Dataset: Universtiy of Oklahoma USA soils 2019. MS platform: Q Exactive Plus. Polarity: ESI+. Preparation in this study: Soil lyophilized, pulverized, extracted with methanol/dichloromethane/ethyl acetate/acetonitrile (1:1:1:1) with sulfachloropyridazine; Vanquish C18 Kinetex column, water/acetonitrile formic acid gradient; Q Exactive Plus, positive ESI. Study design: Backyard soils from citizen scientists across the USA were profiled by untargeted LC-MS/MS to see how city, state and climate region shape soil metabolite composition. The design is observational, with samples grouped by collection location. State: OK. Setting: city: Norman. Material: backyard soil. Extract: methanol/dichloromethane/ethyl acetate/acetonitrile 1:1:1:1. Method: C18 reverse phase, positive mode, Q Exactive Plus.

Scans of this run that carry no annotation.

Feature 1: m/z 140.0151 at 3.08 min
	56.965 <19>
	57.935 <4>
	74.097 <100>
	80.946 <12>
	111.969 <2>
	114.089 <7>
	116.966 <34>

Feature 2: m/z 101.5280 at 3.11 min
	56.965 <100>
	70.013 <17>
	79.018 <54>
	88.024 <16>

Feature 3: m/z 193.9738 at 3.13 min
	58.066 <26>
	107.049 <18>
	135.044 <100>

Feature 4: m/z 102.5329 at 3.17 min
	56.965 <100>
	70.013 <10>
	79.018 <41>
	88.024 <20>

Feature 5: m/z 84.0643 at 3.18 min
	56.050 <100>
	57.071 <10>
	60.959 <4>

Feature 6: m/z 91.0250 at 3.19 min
	56.966 <100>
	76.095 <5>
	79.018 <10>

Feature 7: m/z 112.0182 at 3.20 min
	56.965 <46>
	61.040 <20>
	68.008 <33>
	70.942 <8>
	71.987 <3>
	77.013 <78>
	86.018 <32>
	89.002 <100>
	98.008 <72>

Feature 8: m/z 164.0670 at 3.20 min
	80.946 <5>
	81.946 <3>
	82.014 <17>
	100.025 <100>
	116.966 <4>
	117.966 <9>
	118.035 <22>
	118.065 <4>
	120.102 <3>
	123.041 <14>
	139.982 <5>
	140.030 <4>
	140.982 <19>
	141.025 <58>

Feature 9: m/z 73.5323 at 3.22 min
	50.940 <7>
	55.055 <9>
	56.050 <100>
	56.058 <17>
	57.034 <30>
	71.030 <9>
	71.931 <7>

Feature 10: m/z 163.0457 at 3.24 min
	80.946 <32>
	84.960 <12>
	98.956 <8>
	105.034 <5>
	116.966 <51>
	122.019 <7>
	138.034 <7>
	139.982 <89>
	140.030 <100>
	163.046 <51>

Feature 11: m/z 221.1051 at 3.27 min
	90.977 <31>
	156.974 <13>
	174.985 <100>
	179.990 <7>
	198.001 <43>

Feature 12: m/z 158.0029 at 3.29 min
	56.965 <5>
	60.987 <2>
	78.998 <24>
	97.008 <67>
	106.992 <58>
	120.024 <5>
	125.003 <100>
	130.008 <7>
	148.018 <9>
	158.002 <2>

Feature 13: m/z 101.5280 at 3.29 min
	56.965 <100>
	70.013 <18>
	79.018 <54>
	88.024 <16>

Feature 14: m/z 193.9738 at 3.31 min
	56.966 <3>
	58.066 <25>
	72.081 <2>
	107.049 <17>
	135.044 <100>

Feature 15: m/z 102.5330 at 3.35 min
	56.965 <100>
	70.013 <13>
	79.018 <37>
	88.024 <19>

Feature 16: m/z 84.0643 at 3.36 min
	56.050 <100>
	57.071 <38>
	60.958 <4>
	67.055 <4>

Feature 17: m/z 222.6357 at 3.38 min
	72.081 <21>
	158.970 <6>
	174.985 <4>
	176.980 <100>
	181.986 <7>
	194.991 <13>
	199.996 <67>

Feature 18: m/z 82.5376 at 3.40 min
	53.039 <5>
	55.055 <100>
	56.050 <3>
	56.966 <21>
	58.961 <3>
	71.030 <34>
	80.035 <3>

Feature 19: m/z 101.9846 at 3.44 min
	56.965 <100>
	70.013 <14>
	79.018 <53>
	88.024 <23>

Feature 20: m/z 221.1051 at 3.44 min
	56.966 <3>
	90.977 <36>
	156.974 <12>
	174.985 <100>
	175.026 <4>
	179.990 <8>
	198.001 <40>

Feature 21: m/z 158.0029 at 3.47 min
	56.966 <5>
	60.987 <2>
	78.998 <25>
	97.008 <67>
	106.992 <61>
	112.076 <2>
	115.047 <2>
	120.024 <5>
	125.003 <100>
	130.008 <6>
	148.018 <8>
	158.003 <4>

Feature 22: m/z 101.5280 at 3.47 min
	56.965 <100>
	70.013 <16>
	79.018 <53>
	88.024 <17>

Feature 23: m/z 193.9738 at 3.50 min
	56.966 <4>
	58.066 <25>
	72.081 <2>
	107.049 <19>
	135.044 <100>

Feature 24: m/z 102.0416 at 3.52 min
	56.965 <100>
	70.013 <14>
	79.018 <47>
	88.024 <26>

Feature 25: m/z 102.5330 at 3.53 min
	56.965 <100>
	70.013 <13>
	79.018 <40>
	88.024 <26>

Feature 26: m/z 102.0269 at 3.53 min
	56.965 <100>
	70.013 <14>
	79.018 <50>
	88.024 <21>

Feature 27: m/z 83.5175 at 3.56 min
	50.325 <16>
	55.055 <67>
	55.191 <15>
	55.780 <18>
	56.050 <100>
	65.574 <21>
	68.783 <16>
	80.788 <17>

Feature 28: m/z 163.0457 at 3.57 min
	80.946 <19>
	84.960 <7>
	98.956 <6>
	105.034 <4>
	116.966 <36>
	122.019 <7>
	138.034 <8>
	139.982 <61>
	140.030 <100>
	163.046 <46>

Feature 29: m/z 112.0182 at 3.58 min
	56.965 <58>
	60.045 <4>
	61.040 <23>
	68.008 <18>
	70.942 <7>
	77.013 <100>
	86.018 <31>
	88.004 <6>
	89.002 <95>
	98.008 <47>
	101.891 <4>
	107.013 <7>

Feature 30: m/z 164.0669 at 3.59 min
	56.966 <4>
	82.014 <20>
	100.025 <100>
	102.092 <3>
	117.967 <7>
	118.035 <24>
	120.034 <9>
	123.041 <13>
	129.039 <7>
	139.982 <4>
	140.030 <4>
	140.982 <16>
	141.025 <45>
	141.050 <3>

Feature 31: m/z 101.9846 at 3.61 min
	56.965 <100>
	70.013 <14>
	79.018 <47>
	88.024 <23>

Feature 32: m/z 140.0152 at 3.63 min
	56.965 <32>
	57.935 <3>
	74.097 <100>
	80.946 <6>
	114.089 <9>
	116.966 <21>
	116.972 <5>

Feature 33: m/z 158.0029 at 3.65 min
	56.965 <4>
	78.998 <23>
	97.008 <65>
	106.992 <55>
	120.024 <5>
	125.003 <100>
	130.008 <8>
	148.018 <8>
	158.003 <2>

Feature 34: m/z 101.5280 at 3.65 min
	56.965 <100>
	70.013 <18>
	79.018 <52>
	88.024 <16>

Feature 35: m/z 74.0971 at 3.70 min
	52.313 <1>
	55.986 <1>
	56.050 <37>
	57.034 <16>
	57.070 <1>
	74.097 <100>

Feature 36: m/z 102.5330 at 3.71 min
	56.966 <100>
	70.013 <8>
	79.018 <42>
	88.024 <20>

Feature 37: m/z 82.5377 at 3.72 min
	55.055 <82>
	56.050 <21>
	56.966 <83>
	71.030 <100>

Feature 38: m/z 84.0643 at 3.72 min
	56.050 <100>
	67.055 <3>
	68.994 <3>
	70.956 <7>

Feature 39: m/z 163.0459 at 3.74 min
	56.966 <3>
	80.946 <18>
	84.960 <5>
	98.956 <6>
	105.034 <3>
	116.966 <34>
	122.019 <7>
	138.034 <7>
	139.982 <54>
	140.030 <100>
	163.046 <48>

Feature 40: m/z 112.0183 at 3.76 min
	56.050 <4>
	56.966 <59>
	61.040 <21>
	68.008 <21>
	70.943 <8>
	77.013 <100>
	86.018 <32>
	89.002 <71>
	97.010 <5>
	98.008 <58>

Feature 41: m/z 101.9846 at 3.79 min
	56.966 <100>
	70.013 <13>
	79.018 <52>
	88.024 <25>

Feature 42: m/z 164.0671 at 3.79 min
	56.965 <4>
	81.946 <3>
	82.014 <18>
	84.960 <2>
	100.025 <100>
	116.966 <3>
	117.966 <3>
	118.035 <24>
	118.065 <3>
	123.040 <16>
	140.030 <7>
	140.982 <11>
	141.025 <41>
	141.051 <2>

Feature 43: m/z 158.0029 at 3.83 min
	56.966 <6>
	78.998 <24>
	97.008 <69>
	106.992 <62>
	112.076 <2>
	120.024 <5>
	125.003 <100>
	130.008 <9>
	148.018 <11>
	158.003 <3>

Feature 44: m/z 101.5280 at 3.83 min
	56.965 <100>
	70.013 <18>
	79.018 <53>
	88.024 <16>

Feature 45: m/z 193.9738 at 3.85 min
	58.066 <27>
	107.049 <20>
	135.044 <100>
	176.071 <2>

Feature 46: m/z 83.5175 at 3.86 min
	56.050 <100>
	58.027 <21>
	60.958 <33>
	73.032 <20>

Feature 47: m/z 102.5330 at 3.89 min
	56.966 <100>
	70.013 <12>
	79.018 <41>
	88.024 <20>

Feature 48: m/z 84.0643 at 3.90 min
	51.984 <3>
	56.050 <100>
	58.033 <3>
	60.958 <3>
	67.055 <3>
	70.957 <9>

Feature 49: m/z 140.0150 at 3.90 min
	56.965 <29>
	57.935 <3>
	74.097 <100>
	80.945 <3>
	114.089 <8>
	116.965 <15>
	116.972 <6>

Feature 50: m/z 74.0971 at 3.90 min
	56.050 <32>
	57.034 <13>
	57.071 <2>
	71.286 <5>
	74.097 <100>

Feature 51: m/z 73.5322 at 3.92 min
	56.050 <100>
	57.034 <38>

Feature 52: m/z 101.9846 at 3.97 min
	56.966 <100>
	70.013 <12>
	79.018 <49>
	88.024 <27>

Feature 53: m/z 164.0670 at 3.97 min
	82.014 <15>
	100.025 <100>
	118.035 <22>
	118.065 <2>
	120.102 <2>
	123.040 <10>
	140.030 <4>
	140.983 <8>
	141.025 <35>
	141.050 <3>
	164.069 <3>

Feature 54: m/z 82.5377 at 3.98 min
	55.055 <44>
	56.965 <100>
	69.862 <21>
	71.030 <75>
	71.486 <45>

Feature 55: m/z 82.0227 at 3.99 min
	56.965 <100>
	79.018 <6>

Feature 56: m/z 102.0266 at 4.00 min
	56.965 <100>
	70.013 <11>
	79.018 <49>
	88.024 <25>

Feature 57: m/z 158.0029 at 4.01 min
	56.965 <4>
	60.987 <3>
	78.998 <24>
	97.008 <64>
	106.992 <54>
	120.024 <6>
	125.003 <100>
	130.008 <9>
	148.018 <10>
	158.003 <2>

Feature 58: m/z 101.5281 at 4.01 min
	56.965 <100>
	70.013 <17>
	79.018 <53>
	88.024 <17>

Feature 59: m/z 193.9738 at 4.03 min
	58.066 <28>
	107.049 <19>
	135.044 <100>

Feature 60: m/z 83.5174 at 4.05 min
	56.050 <100>
	57.237 <16>
	62.143 <14>

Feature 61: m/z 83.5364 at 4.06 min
	55.498 <22>
	56.050 <100>
	67.400 <19>
	71.503 <35>
	72.541 <21>
	74.259 <19>

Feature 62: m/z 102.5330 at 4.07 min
	56.965 <100>
	70.013 <10>
	71.058 <3>
	79.018 <37>
	88.024 <22>

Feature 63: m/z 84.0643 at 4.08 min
	56.050 <100>
	60.006 <3>
	67.055 <4>
	70.956 <5>
	70.959 <8>

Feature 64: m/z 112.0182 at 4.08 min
	56.965 <52>
	61.040 <25>
	68.008 <41>
	77.013 <100>
	86.018 <37>
	88.005 <7>
	89.002 <88>
	94.055 <4>
	98.008 <81>
	100.029 <6>

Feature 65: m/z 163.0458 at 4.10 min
	80.945 <14>
	84.960 <4>
	98.956 <4>
	105.034 <3>
	116.966 <19>
	117.070 <3>
	122.019 <7>
	138.034 <8>
	139.982 <37>
	140.030 <100>
	145.065 <3>
	163.046 <46>

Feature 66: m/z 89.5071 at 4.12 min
	61.029 <67>
	70.066 <6>
	72.045 <7>
	72.081 <100>

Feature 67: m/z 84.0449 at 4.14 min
	56.050 <23>
	84.045 <100>

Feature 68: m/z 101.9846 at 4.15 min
	56.966 <100>
	61.008 <2>
	70.013 <15>
	79.018 <47>
	88.024 <24>

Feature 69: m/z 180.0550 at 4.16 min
	54.035 <4>
	56.966 <100>
	97.992 <26>
	116.002 <15>
	139.018 <3>
	156.975 <2>
	174.985 <17>

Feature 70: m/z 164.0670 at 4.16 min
	56.966 <3>
	70.901 <3>
	70.905 <4>
	82.014 <19>
	100.025 <100>
	117.966 <6>
	118.035 <28>
	120.102 <3>
	123.040 <18>
	140.030 <4>
	140.982 <8>
	141.025 <34>
	141.051 <6>
	164.069 <3>

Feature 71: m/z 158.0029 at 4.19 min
	56.965 <5>
	78.998 <22>
	97.008 <65>
	106.992 <48>
	112.112 <3>
	120.024 <7>
	125.003 <100>
	130.008 <9>
	148.018 <13>
	158.003 <4>

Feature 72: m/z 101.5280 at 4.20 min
	56.965 <100>
	70.013 <17>
	79.018 <52>
	88.024 <16>

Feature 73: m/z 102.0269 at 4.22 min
	56.966 <100>
	70.013 <14>
	79.018 <48>
	88.024 <27>

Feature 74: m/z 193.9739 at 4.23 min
	58.066 <23>
	107.049 <18>
	135.044 <100>
	138.054 <3>

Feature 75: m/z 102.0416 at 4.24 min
	56.966 <100>
	70.013 <12>
	79.018 <47>
	88.024 <21>

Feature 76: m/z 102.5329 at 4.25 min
	56.966 <100>
	70.013 <11>
	79.018 <41>
	88.024 <26>

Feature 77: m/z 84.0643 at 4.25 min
	56.050 <100>
	57.070 <4>

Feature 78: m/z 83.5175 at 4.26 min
	56.050 <100>
	60.345 <23>
	70.958 <22>
	72.731 <26>

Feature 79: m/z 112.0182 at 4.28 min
	56.965 <58>
	59.088 <4>
	61.040 <20>
	64.898 <4>
	68.008 <36>
	73.032 <4>
	77.013 <93>
	86.018 <33>
	89.002 <100>
	98.008 <48>
	99.136 <4>

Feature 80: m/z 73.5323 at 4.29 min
	51.576 <8>
	56.050 <100>
	56.476 <9>
	57.034 <39>
	57.629 <9>
	71.030 <10>
	71.570 <19>
	71.574 <13>

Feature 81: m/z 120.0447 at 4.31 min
	57.059 <6>
	70.955 <7>
	74.061 <8>
	97.008 <9>
	102.092 <100>
	120.045 <12>

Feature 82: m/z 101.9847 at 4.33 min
	56.965 <100>
	70.013 <13>
	79.018 <53>
	88.024 <23>

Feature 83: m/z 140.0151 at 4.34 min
	56.965 <39>
	57.935 <3>
	74.097 <100>
	80.946 <3>
	114.089 <8>
	116.966 <7>
	116.972 <9>

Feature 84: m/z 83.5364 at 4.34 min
	50.027 <18>
	56.050 <100>
	73.966 <20>

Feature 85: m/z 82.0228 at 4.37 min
	56.965 <100>
	58.505 <4>
	67.510 <15>
	71.165 <4>
	76.516 <11>
	79.018 <8>

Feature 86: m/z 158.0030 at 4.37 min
	56.965 <7>
	78.998 <21>
	97.008 <63>
	106.992 <53>
	112.076 <3>
	112.112 <4>
	120.024 <6>
	125.003 <100>
	130.008 <12>
	148.018 <11>
	158.003 <4>

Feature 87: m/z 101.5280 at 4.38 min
	56.965 <100>
	70.013 <17>
	79.018 <51>
	88.024 <16>

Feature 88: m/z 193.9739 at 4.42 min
	58.066 <24>
	107.049 <18>
	135.044 <100>
	176.070 <2>

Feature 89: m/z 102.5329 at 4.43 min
	56.966 <100>
	70.013 <13>
	79.018 <43>
	88.024 <18>

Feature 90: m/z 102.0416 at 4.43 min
	56.965 <100>
	70.013 <14>
	79.018 <45>
	88.024 <21>

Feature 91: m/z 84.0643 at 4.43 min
	56.050 <100>
